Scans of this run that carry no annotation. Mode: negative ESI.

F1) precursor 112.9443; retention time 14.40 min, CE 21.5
68.9942=100

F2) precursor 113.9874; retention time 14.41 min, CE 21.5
68.9942=100 | 69.9975=82 | 113.9873=13 | 97.9295=5

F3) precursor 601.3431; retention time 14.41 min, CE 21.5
565.3665=100 | 483.7666=4 | 486.3742=4 | 60.9690=3

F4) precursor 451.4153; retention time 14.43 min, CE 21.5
451.4155=100 | 210.9290=2 | 264.8015=2 | 159.9840=2 | 145.1444=2

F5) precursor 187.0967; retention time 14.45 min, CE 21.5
187.0966=100 | 125.0957=52 | 159.8926=11 | 143.8980=9 | 158.8922=8 | 143.1054=5 | 94.1224=4 | 123.0245=4 | 57.9089=4 | 113.9246=3

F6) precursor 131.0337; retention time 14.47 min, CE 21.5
113.9249=100 | 87.0436=96 | 85.0644=45 | 99.9245=34 | 93.0307=32

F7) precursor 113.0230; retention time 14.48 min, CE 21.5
68.9942=100

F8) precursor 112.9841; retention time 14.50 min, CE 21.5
68.9942=100 | 112.9841=10

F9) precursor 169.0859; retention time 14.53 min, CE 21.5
125.0958=100 | 169.0858=41 | 71.0487=10 | 88.9997=7

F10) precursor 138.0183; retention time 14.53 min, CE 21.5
138.0183=100 | 71.1846=28 | 108.0203=10 | 124.6173=6 | 96.8397=5 | 53.0738=5 | 59.5639=5 | 97.2649=5

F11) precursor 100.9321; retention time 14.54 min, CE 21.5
100.9321=100 | 70.8978=14

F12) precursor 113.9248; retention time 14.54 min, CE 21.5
69.9975=100 | 68.9942=96 | 113.9248=30 | 97.9302=4 | 59.0486=4 | 99.9687=3

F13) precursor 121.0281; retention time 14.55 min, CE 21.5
121.0281=100 | 70.7682=14 | 103.2421=2 | 51.1430=2 | 79.8898=2 | 61.7141=2 | 117.7019=2

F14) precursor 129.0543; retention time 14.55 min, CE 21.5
85.0281=100 | 84.9838=80 | 129.0542=69 | 50.9360=67 | 63.8974=63 | 104.0418=60

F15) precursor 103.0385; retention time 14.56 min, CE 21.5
57.0331=100 | 59.0487=39 | 103.0385=39 | 80.9070=12

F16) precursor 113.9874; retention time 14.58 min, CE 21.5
68.9942=100 | 69.9975=86 | 113.9874=15 | 97.9300=3 | 59.0488=3

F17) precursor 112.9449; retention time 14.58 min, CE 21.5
68.9942=100

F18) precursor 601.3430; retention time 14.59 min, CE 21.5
565.3668=100 | 69.0472=63 | 69.0514=32 | 543.7126=4 | 299.8721=4 | 403.2317=4 | 65.9913=4 | 249.1100=4 | 203.1787=4

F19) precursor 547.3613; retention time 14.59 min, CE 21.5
112.9842=100 | 68.9941=9 | 138.0831=4 | 254.1353=4 | 200.1537=3 | 230.1347=3 | 176.0630=3 | 77.9698=3

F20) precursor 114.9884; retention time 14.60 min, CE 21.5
99.9243=100 | 68.9941=98 | 114.9888=17 | 97.9300=14 | 60.9566=10

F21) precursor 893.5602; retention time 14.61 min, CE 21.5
112.9842=100 | 68.9942=17

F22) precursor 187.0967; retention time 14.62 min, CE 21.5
187.0968=100 | 125.0957=47 | 159.8925=14 | 143.8976=9 | 158.8921=6 | 116.9268=4 | 146.8472=4

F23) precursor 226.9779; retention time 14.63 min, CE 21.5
112.9842=100 | 71.1872=32 | 68.9942=9 | 179.2110=7 | 67.3401=7 | 113.4517=6

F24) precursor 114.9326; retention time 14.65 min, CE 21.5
114.9326=100 | 68.9942=88 | 99.9243=68 | 97.9298=11 | 71.0485=11 | 105.0445=8 | 92.1248=7

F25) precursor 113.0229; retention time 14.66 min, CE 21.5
68.9942=100

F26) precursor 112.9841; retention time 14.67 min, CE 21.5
68.9942=100 | 112.9841=10

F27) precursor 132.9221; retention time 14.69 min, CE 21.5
115.9193=100 | 132.9221=17 | 100.9320=5 | 116.9193=3

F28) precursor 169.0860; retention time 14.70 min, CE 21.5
125.0957=100 | 169.0863=33 | 125.0594=11 | 61.9755=5

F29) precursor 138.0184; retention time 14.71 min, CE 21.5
138.0183=100 | 108.0203=11 | 51.8956=5

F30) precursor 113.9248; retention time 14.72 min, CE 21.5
68.9942=100 | 69.9975=79 | 113.9248=37 | 97.9299=4 | 57.0329=3

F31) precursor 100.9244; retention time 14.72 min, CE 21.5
100.9245=100 | 72.8961=4

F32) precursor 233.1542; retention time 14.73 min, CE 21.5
233.1542=100 | 70.7712=11 | 125.3428=2 | 152.6364=2 | 115.8175=2 | 125.6216=1

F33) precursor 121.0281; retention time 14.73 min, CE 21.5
121.0281=100 | 71.1856=11 | 119.1355=2 | 109.3427=2 | 83.2130=2 | 94.6555=2 | 102.7078=2 | 61.2486=2

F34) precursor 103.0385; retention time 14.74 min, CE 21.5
57.0330=100 | 103.0386=33 | 59.0486=24

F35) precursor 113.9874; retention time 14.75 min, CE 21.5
68.9942=100 | 69.9975=84 | 113.9874=19 | 70.8951=12 | 97.9300=5

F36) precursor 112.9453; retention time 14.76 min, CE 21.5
68.9942=100

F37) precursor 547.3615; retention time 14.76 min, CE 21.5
112.9841=100 | 68.9942=9

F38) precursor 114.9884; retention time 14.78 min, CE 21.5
68.9942=100 | 99.9243=89 | 97.9299=15

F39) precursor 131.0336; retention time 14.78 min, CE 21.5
113.9246=100 | 87.0435=90 | 131.0335=48 | 99.9242=42 | 129.0142=22 | 118.0843=21

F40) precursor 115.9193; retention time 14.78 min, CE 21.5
115.9193=100 | 99.9243=11

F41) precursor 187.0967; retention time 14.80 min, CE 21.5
187.0966=100 | 125.0958=44 | 159.8926=16 | 158.8917=8 | 143.8975=7 | 142.8970=6 | 126.0985=4 | 99.9238=4 | 116.9271=4 | 157.9751=3

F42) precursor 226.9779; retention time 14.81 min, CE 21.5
112.9841=100 | 97.2660=7 | 68.9942=7 | 218.9875=4

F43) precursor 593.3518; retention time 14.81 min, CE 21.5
158.9743=100 | 115.9193=27 | 100.9320=13 | 240.2892=7 | 466.8677=7 | 86.9502=6 | 406.7112=6 | 251.7826=6 | 263.7415=6

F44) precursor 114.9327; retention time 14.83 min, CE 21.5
114.9326=100 | 68.9942=69 | 99.9241=47 | 110.0126=5

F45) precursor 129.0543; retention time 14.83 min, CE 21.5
71.1855=100 | 85.0279=51 | 71.1888=35 | 79.1036=29 | 52.7601=25 | 101.5897=25

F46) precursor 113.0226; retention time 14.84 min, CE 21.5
68.9942=100

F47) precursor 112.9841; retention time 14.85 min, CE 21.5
68.9942=100 | 112.9841=10

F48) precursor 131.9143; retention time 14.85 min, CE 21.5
115.9193=100 | 99.9244=15 | 97.2676=7 | 100.9321=6 | 71.4455=4 | 99.7161=3

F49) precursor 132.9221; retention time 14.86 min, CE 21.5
115.9193=100 | 132.9221=21 | 100.9320=6 | 116.9194=4

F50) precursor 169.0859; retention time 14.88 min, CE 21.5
125.0958=100 | 169.0863=35 | 71.0487=8 | 80.1071=7

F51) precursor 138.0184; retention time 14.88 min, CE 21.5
138.0184=100 | 71.0077=20 | 108.0198=13 | 71.0034=13 | 74.9401=6

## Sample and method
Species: Solanum lycopersicum
MS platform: Thermo Q Exactive Plus Orbitrap
Sample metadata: strain: Moneymaker; method: C30 reversed phase, negative mode; material: roots; extract: isopropanol/chloroform/methanol lipid extraction; treatment: hypoxia (48 h waterlogging); chromatography: Reversed phase; Thermo Accucore C30 (150 x 2.1mm,2.6um)
Data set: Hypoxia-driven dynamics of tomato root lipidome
